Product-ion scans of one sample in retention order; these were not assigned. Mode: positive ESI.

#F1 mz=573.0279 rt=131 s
#Product m/z  I(rel) %
92.0496  10
108.0443  24
156.0114  100
157.0150  20
158.0069  16
285.0201  12
286.0229  9
287.0171  51
288.0204  12
289.0144  5

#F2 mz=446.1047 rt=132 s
#Product m/z  I(rel) %
91.0571  5
102.8846  2
123.9415  2
135.1044  3
152.1074  2
170.1995  2
225.1384  5
229.2030  2
253.1336  11
254.1408  23
255.1452  3
269.1281  11
285.1242  3
286.1005  3
286.1277  16
358.0878  2
389.2028  2
415.1123  13
416.1147  3
446.1029  100

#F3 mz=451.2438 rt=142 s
#Product m/z  I(rel) %
89.0598  6
208.8971  5
332.1124  74
333.1154  19
350.1230  100
351.1273  23
376.8145  5

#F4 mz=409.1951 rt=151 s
#Product m/z  I(rel) %
80.9481  9
81.9699  3
90.9764  8
107.9671  5
116.0096  4
163.0092  3
250.1070  4
320.2484  4
356.7852  4
364.1389  100
365.1440  19
368.1104  44
369.1133  5
378.3439  4
394.3371  4

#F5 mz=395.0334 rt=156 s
#Product m/z  I(rel) %
349.0260  13
352.0165  4
355.0448  14
367.0385  91
368.0411  13
370.0233  7
385.0490  100
386.0519  14
390.0554  4
395.0308  6

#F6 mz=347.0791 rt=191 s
#Product m/z  I(rel) %
80.9481  18
90.9765  5
149.0595  9
220.9338  5
256.0602  53
274.0706  100
275.0742  19
279.0900  3
302.1014  11
347.0785  32

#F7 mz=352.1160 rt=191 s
#Product m/z  I(rel) %
50.0553  3
56.0746  3
80.9481  5
81.9473  4
90.9768  36
149.0593  4
167.0079  4
183.7899  4
193.0766  5
230.1402  17
334.1024  7
352.1153  100

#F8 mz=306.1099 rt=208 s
#Product m/z  I(rel) %
59.0495  5
60.9390  5
90.9767  38
99.9871  5
107.9667  17
110.1389  4
274.1432  5
306.1098  100

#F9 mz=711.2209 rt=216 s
#Product m/z  I(rel) %
298.0742  3
316.0853  15
334.0954  4
370.0601  5
398.0912  100
399.0943  19
416.1017  23
417.1050  5

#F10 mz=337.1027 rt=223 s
#Product m/z  I(rel) %
80.9479  1
90.9766  1
160.8558  1
163.9692  1
232.9281  2
308.0890  3
337.1013  100

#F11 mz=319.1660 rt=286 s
#Product m/z  I(rel) %
80.9480  16
90.9769  6
107.9669  4
222.1581  3
319.1665  100

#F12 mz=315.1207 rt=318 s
#Product m/z  I(rel) %
105.0335  16
149.0598  100
150.0631  10
268.0965  13
286.1066  5

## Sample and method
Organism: Homo sapiens
Acquired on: Q Exactive
Method: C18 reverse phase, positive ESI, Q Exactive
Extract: ethanol-water (9:1)
Keywords: SEED, untargeted metabolomics, fecal
